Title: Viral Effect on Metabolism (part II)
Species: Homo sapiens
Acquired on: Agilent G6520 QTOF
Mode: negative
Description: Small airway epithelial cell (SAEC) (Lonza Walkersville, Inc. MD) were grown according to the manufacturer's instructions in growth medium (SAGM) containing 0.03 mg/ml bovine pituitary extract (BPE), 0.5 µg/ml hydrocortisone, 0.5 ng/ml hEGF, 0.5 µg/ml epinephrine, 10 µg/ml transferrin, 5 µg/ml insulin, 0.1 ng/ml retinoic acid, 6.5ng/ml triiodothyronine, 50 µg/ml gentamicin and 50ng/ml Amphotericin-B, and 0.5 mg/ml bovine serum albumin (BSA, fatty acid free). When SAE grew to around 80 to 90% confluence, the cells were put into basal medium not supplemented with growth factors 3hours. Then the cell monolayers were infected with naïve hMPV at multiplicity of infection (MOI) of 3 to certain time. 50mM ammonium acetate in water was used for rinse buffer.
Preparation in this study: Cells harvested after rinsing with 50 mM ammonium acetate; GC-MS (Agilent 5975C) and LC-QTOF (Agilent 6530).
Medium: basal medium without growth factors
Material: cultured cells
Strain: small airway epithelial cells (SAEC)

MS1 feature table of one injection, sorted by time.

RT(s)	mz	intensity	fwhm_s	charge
1457	254.906	1.7e3	43	-
1457	143.108	1.3e3	41	-
1457	248.971	1.2e3	72	-
1458	257.924	2.9e3	195	-
1461	456.831	1.8e3	124	-
1462	260.918	1.6e3	45	-
1463	294.888	2.1e3	15	-
1464	307.015	1.0e3	27	-
1465	352.857	2.6e3	142	-
1465	192.903	2.4e3	306	-
1465	354.856	1.2e3	80	-
1466	318.887	1.5e3	44	-
1466	195.038	1.2e3	7	-
1466	260.922	1.2e3	9	-
1467	180.998	1.1e3	12	-
1467	270.936	1.0e3	12	-
1468	294.890	2.3e3	59	-
1468	214.914	2.1e3	35	-
1468	311.903	1.5e3	10	-
1469	254.023	1.2e3	114	-
1470	461.288	1.4e3	49	-
1470	448.266	1.2e3	48	-
1472	330.997	2.2e3	136	-
1472	591.336	1.4e3	147	-
1472	205.054	1.3e3	115	-
1473	259.921	2.1e3	200	-
1474	338.896	3.1e3	160	-
1474	132.936	2.6e3	367	-
1474	98.952	1.8e3	293	-
1475	395.867	2.2e3	133	-
1475	434.970	1.9e3	125	-
1475	191.019	1.1e3	18	-
1476	116.998	1.4e3	41	-
1477	337.235	1.1e3	56	-
1478	293.890	2.6e3	120	-
1478	275.105	1.6e3	136	-
1478	204.914	1.1e3	20	-
1479	176.930	2.6e3	142	-
1479	171.138	1.3e3	42	-
1480	345.013	2.1e3	120	-
1480	459.307	1.5e3	5	-
1480	380.903	1.4e3	54	-
1480	439.874	1.2e3	90	-
1480	304.169	1.1e3	81	-
1480	270.932	1.0e3	18	-
1481	253.070	2.9e3	339	-
1481	198.955	1.7e3	52	-
1483	435.283	1.4e3	24	-
1483	609.352	1.4e3	45	-
1484	325.020	1.6e3	15	-
1484	271.077	1.3e3	18	-
1485	271.080	1.7e3	37	-
1485	195.033	1.4e3	19	-
1485	339.031	1.1e3	68	-
1486	132.996	1.5e3	38	-
1487	196.904	1.6e3	93	-
1487	312.900	1.4e3	67	-
1487	196.932	1.1e3	16	-
1488	364.889	1.3e3	35	-
1488	578.815	1.1e3	137	-
1488	365.251	1.0e3	10	-
1489	196.995	1.9e3	47	-
1490	168.964	1.5e3	15	-
1490	780.028	1.2e3	218	-
1490	254.022	1.2e3	38	-
1490	418.253	1.0e3	73	-
1491	254.904	1.6e3	7	-
1491	121.129	1.2e3	8	-
1491	270.936	1.2e3	9	-
1491	254.956	1.1e3	19	-
1491	448.267	1.1e3	21	-
1492	263.037	1.4e3	19	-
1493	605.996	1.2e3	71	-
1494	476.333	1.7e3	18	2
1494	412.824	1.7e3	98	-
1494	459.309	1.7e3	13	-
1494	286.048	1.4e3	136	-
1494	441.871	1.1e3	28	-
1498	534.834	2.3e3	5	-
1498	98.959	1.4e3	6	-
1498	311.919	1.2e3	5	-
1498	191.031	1.2e3	6	-
1498	351.114	1.2e3	6	-
1498	276.239	1.1e3	5	-
1499	257.939	2.9e3	5	-
1499	174.070	2.5e3	6	-
1499	440.894	2.4e3	5	-
1499	476.357	1.8e3	6	-
1499	434.993	1.7e3	5	-
1499	255.037	1.6e3	6	-
1499	318.277	1.4e3	6	-
1499	195.045	1.4e3	6	-
1499	114.934	1.3e3	6	-
1499	304.185	1.2e3	6	-
1499	192.081	1.2e3	5	-
1499	389.037	1.2e3	6	-
1500	132.945	2.3e3	6	-
1500	390.272	2.3e3	6	-
1500	59.019	2.1e3	6	-
1500	364.908	1.6e3	6	-
